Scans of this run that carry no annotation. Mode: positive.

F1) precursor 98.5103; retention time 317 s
77.999|201
78.998|54
86.006|93
86.976|47
87.004|1000
90.947|86
96.009|73

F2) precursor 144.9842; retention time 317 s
121.966|1000
122.965|22
123.964|23
131.962|546
132.964|30
133.959|31
144.982|386

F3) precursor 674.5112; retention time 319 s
128.999|165
175.135|397
200.995|129
233.171|175
246.998|150
329.178|160
331.788|129
366.723|139
398.811|170
422.099|139
434.760|144
474.089|170
571.849|237
575.504|165
582.428|170
588.633|144
594.997|155
599.019|144
606.748|201
611.363|139
613.394|144
616.036|227
622.029|165
626.073|170
632.925|165
642.995|217
657.474|150
674.510|1000

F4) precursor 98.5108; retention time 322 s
77.998|388
82.997|76
87.004|1000
88.004|65
89.941|57
96.011|486
97.008|188

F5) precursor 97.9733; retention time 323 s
77.999|553
82.995|122
86.004|84
87.004|1000
89.985|79
90.944|54
95.010|63
96.008|397

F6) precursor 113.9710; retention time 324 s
90.947|1000
91.950|21
100.943|532
108.957|39

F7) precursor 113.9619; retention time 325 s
90.948|377
90.999|8
100.943|243
108.958|47
113.964|1000

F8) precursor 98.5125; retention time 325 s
77.999|587
83.001|71
86.005|32
87.004|1000
88.003|148
90.949|175
95.057|46
96.008|376
97.004|157

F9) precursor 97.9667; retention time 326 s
77.999|213
82.997|183
86.007|76
87.004|1000
87.072|21
89.001|23
95.011|23
96.008|174
97.969|81

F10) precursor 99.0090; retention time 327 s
77.998|295
82.999|244
87.005|1000
88.005|108
90.948|53
96.010|325
96.990|65
99.012|122

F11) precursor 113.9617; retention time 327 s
80.995|14
85.945|10
85.994|13
89.963|10
90.947|494
91.950|11
100.942|333
101.944|22
108.956|51
113.963|1000

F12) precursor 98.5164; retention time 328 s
77.998|227
82.963|25
82.997|28
86.006|41
86.983|33
87.005|1000
88.004|43
88.952|21
95.010|24
96.009|273
97.009|90

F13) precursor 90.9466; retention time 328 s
77.998|223
78.999|142
79.992|106
80.994|91
82.998|114
87.004|1000
88.003|281

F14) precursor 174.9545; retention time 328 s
90.905|59
92.898|46
100.942|65
113.957|59
115.954|55
132.931|227
133.927|1000
138.956|44
140.943|61
151.937|349
152.939|50
153.000|46
155.974|90
160.909|40
163.980|50
166.950|82
171.959|86

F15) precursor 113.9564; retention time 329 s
90.947|1000
91.949|85
100.943|718
108.958|86

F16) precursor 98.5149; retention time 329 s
77.003|82
77.998|102
82.996|67
84.947|23
87.004|1000
88.006|68
90.949|65
93.002|27
96.009|259
97.014|58

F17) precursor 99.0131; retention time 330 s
77.999|285
82.996|99
87.003|1000
88.005|55
89.001|22
90.008|59
90.950|57
96.009|254
97.007|32
99.013|78

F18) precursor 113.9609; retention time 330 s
90.947|408
91.002|9
100.006|8
100.944|284
101.943|11
108.959|53
113.964|1000

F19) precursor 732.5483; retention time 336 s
107.967|228
175.117|228
186.884|248
207.999|257
213.008|287
237.027|257
260.028|317
262.871|228
277.894|228
278.139|248
286.059|267
325.789|228
407.084|307
433.054|327
434.009|238
465.325|238
503.192|307
540.192|317
553.812|267
593.360|475
606.791|248
648.237|426
656.912|238
666.429|238
668.892|257
672.998|277
729.871|238
732.554|1000

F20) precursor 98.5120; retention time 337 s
74.951|25
77.999|279
82.995|36
86.006|91
87.004|1000
88.003|45
88.999|32
89.966|46
90.947|29
96.009|189

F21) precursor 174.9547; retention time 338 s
92.902|71
110.914|39
131.931|57
132.931|204
133.927|1000
135.925|37
135.940|67
136.958|47
150.946|120
151.936|428
153.024|79
153.957|110
155.963|55
156.963|69
159.967|49
160.024|57
163.950|65
163.978|71
168.950|49

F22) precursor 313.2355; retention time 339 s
117.072|65
123.118|54
127.114|43
136.119|52
156.985|54
159.971|50
176.981|45
187.002|67
204.951|49
210.118|58
220.906|47
233.018|43
238.892|45
248.867|71
251.946|43
255.117|54
258.217|43
266.910|43
267.953|43
283.240|54
290.159|60
290.833|45
290.917|112
293.137|43
294.216|47
309.157|47
311.222|52
313.232|1000

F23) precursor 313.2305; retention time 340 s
97.966|59
99.989|57
109.101|55
133.969|73
135.110|52
141.957|118
159.971|48
174.897|73
191.066|52
193.012|61
211.115|93
225.072|59
228.881|55
230.888|91
234.776|46
248.898|128
252.857|48
266.904|96
267.228|59
271.824|61
275.198|66
275.905|48
293.015|59
293.135|75
299.052|84
303.155|87
308.796|73
313.235|1000

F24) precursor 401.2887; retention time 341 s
74.932|91
113.964|65
115.960|1000
117.960|99
133.970|486
245.937|65
246.922|61
247.931|67
295.976|65
309.953|90
325.989|74
331.958|65
336.987|85
346.001|81
346.995|290
347.992|137
356.997|574
357.997|183
358.992|68
366.999|930
367.998|313
368.998|67
377.003|720
378.005|326
378.995|91
379.999|66
387.012|99
401.285|556

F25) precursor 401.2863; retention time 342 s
115.960|779
116.961|103
133.970|269
177.973|94
212.913|59
229.921|60
243.939|64
247.930|66
316.983|102
325.987|130
327.993|62
335.989|78
346.995|234
347.999|93
356.994|553
357.994|119
358.993|65
366.999|883
367.998|286
368.991|126
373.964|55
376.004|64
377.000|1000
378.004|302
379.001|233
387.004|49
393.976|72
401.290|688

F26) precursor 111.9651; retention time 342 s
77.995|136
78.997|70
79.996|125
82.996|77
85.082|87
87.003|115
88.003|610
88.952|425
89.001|219
89.949|139
90.944|289
97.009|289
98.009|293
98.949|101
99.006|73
99.950|63
100.943|213
101.127|56
101.939|63
110.015|84
111.969|1000

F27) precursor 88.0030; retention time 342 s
77.000|488
78.000|618
82.001|146
86.006|1000

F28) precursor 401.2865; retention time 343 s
115.959|1000
117.960|88
133.971|425
177.981|77
186.961|84
212.919|146
229.921|171
247.933|142
269.932|87
311.946|92
316.988|95
325.985|94
336.963|84
338.985|87
346.992|390
355.953|137
357.000|246
357.993|218
366.999|877
368.999|178
373.960|107
377.000|770
377.464|82
377.999|330
378.995|105
379.015|116
393.973|104
401.290|455

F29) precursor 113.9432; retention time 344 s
90.948|1000
100.943|502
108.958|97

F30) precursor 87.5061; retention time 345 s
77.001|254
77.999|244
82.002|102
82.997|131
86.006|1000

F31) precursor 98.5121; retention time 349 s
74.952|68
77.001|76
77.999|707
78.997|52
82.996|68
86.006|82
87.004|1000
88.007|190
90.992|117
94.000|65
95.010|106
97.011|196

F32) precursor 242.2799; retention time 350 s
99.119|314
113.960|357
128.947|857
142.982|500
152.890|357
158.945|243
166.978|386
170.911|429
176.963|800
177.977|800
178.961|243
178.984|429
196.971|357
201.973|243
201.999|414
202.975|1000
213.020|357
219.859|357
221.136|243
236.988|586

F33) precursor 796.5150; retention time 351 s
175.018|147
181.013|174
232.993|174
242.930|152
269.939|201
290.006|152
290.783|196
337.038|152
360.804|179
407.306|152
487.311|163
491.049|147
505.338|190
519.995|147
540.005|315
549.804|277
581.251|206
691.932|321
711.930|282
729.760|168
729.931|1000
731.482|228
731.913|337
733.934|163
759.479|168
792.601|217
793.383|147
793.616|168

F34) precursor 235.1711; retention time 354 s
116.058|67
149.059|78
150.933|47
151.935|103
152.936|67
163.010|87
173.989|70
174.979|50
179.116|95
180.108|59
181.914|56
192.950|53
192.981|70
193.995|50
194.938|78
195.915|67
196.910|59
199.028|59
212.952|53
235.169|1000

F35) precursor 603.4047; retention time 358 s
87.026|72
139.946|99
163.016|106
180.869|113
194.955|85
226.824|75
253.174|82
278.758|89
280.267|85
283.118|72
301.245|89
340.930|106
378.770|167
379.108|78
415.719|92
508.203|136
524.990|102
531.490|102
535.168|113
541.135|78
550.369|123
571.532|99
579.933|116
581.254|113
583.955|96
585.270|82
593.144|78
603.409|1000

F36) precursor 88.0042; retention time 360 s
77.003|311
77.999|325
83.106|56
86.007|1000

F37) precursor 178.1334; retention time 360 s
115.979|154
119.047|1000
120.052|231
127.960|336
134.957|452
135.927|385
139.978|212
148.960|250
153.934|173
159.971|279
160.991|336
171.966|327

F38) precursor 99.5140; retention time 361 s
78.000|377
79.000|59
82.996|102
87.004|1000
88.004|45
88.951|37
89.962|98
90.002|61
96.008|322
97.011|92
97.063|41
97.951|41

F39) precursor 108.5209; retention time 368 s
77.001|172
77.999|434
86.007|66
87.004|1000
88.947|58
90.902|49
90.950|66
95.010|257
95.080|31
96.009|559
97.001|84
97.954|46
99.009|58
99.947|172

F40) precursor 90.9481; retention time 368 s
78.002|128
79.003|131
83.997|103
86.977|142
87.004|1000
87.115|57
88.005|738
89.000|344

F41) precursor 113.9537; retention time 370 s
82.992|20
90.947|1000
100.943|429
101.942|28
108.960|90

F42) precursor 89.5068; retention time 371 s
77.999|378
82.997|69
86.008|32
87.004|1000
88.006|21

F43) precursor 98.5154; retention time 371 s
77.999|659
82.996|148
86.009|94
87.005|1000
88.004|112
88.999|81
90.948|81
95.011|94
96.010|258

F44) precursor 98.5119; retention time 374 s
74.940|54
74.953|30
77.999|105
82.998|95
87.004|1000
90.945|39
96.008|320
97.001|53

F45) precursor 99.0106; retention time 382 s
77.998|152
82.997|84
86.960|22
87.004|1000
87.925|31
88.005|78
89.002|41
90.946|89
96.007|74
97.008|38

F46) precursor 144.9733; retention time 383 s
121.966|1000
122.970|24
123.963|29
131.961|524

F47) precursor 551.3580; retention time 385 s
89.057|457
115.959|557
152.967|600
158.116|371
198.855|357
209.812|414
213.818|343
252.865|343
267.105|457
274.322|371
279.907|357
287.003|371
298.892|571
299.939|400
369.177|486
377.925|429
416.766|528
430.968|371
472.473|400
488.830|400
499.579|657
517.853|429
517.925|400
518.229|400
532.332|357
543.300|443
548.045|357
549.292|1000

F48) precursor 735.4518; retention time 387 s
83.085|43
140.083|65
156.990|71
205.087|43
221.840|55
306.051|45
350.972|43
374.379|49
431.952|45
471.027|51
602.016|59
625.954|47
631.481|49
651.084|55
651.969|49
655.101|103
657.158|91
659.043|45
674.022|73
674.601|63
675.790|57
676.288|55
679.192|77
682.382|51
689.438|156
732.640|53
733.474|119
735.455|1000

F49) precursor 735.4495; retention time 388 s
141.012|77
194.990|85
221.895|93
226.117|74
299.799|110
303.814|91
328.859|88
330.982|69
338.016|74
365.708|69
383.817|69
387.028|77
393.975|104
444.274|118
478.679|71
491.136|69
603.643|77
636.324|85
655.139|82
656.101|99
660.779|80
663.940|71
669.976|137
677.426|71
689.079|93
689.452|300
696.758|80
735.451|1000

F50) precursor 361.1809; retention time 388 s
109.105|111
121.099|56
133.030|86
133.083|67
150.928|72
157.098|72
170.917|70
182.059|75
192.944|59
192.962|103
193.926|70
199.072|72
239.021|70
253.018|70
260.902|75
264.898|86
270.815|81
297.252|84
304.763|67
314.906|95
318.801|64
323.163|64
327.279|70
328.898|78
330.024|95
339.794|70
339.818|67
361.180|1000

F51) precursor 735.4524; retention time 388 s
90.995|66
139.075|102
141.961|75
156.983|93
255.031|63
286.902|78
294.887|123
305.001|75
388.843|69
399.850|96
404.769|87
475.674|63
499.021|72
512.578|63
564.963|75
565.668|120
577.012|66
617.066|72
618.774|78
622.041|102
634.244|72
646.289|78
659.050|72
689.432|96
695.704|87
710.406|81
718.383|72
735.448|1000

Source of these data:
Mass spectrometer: maXis
Study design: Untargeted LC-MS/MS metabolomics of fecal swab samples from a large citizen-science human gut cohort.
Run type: blank
Data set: AmericanGut3K dataset
Accession: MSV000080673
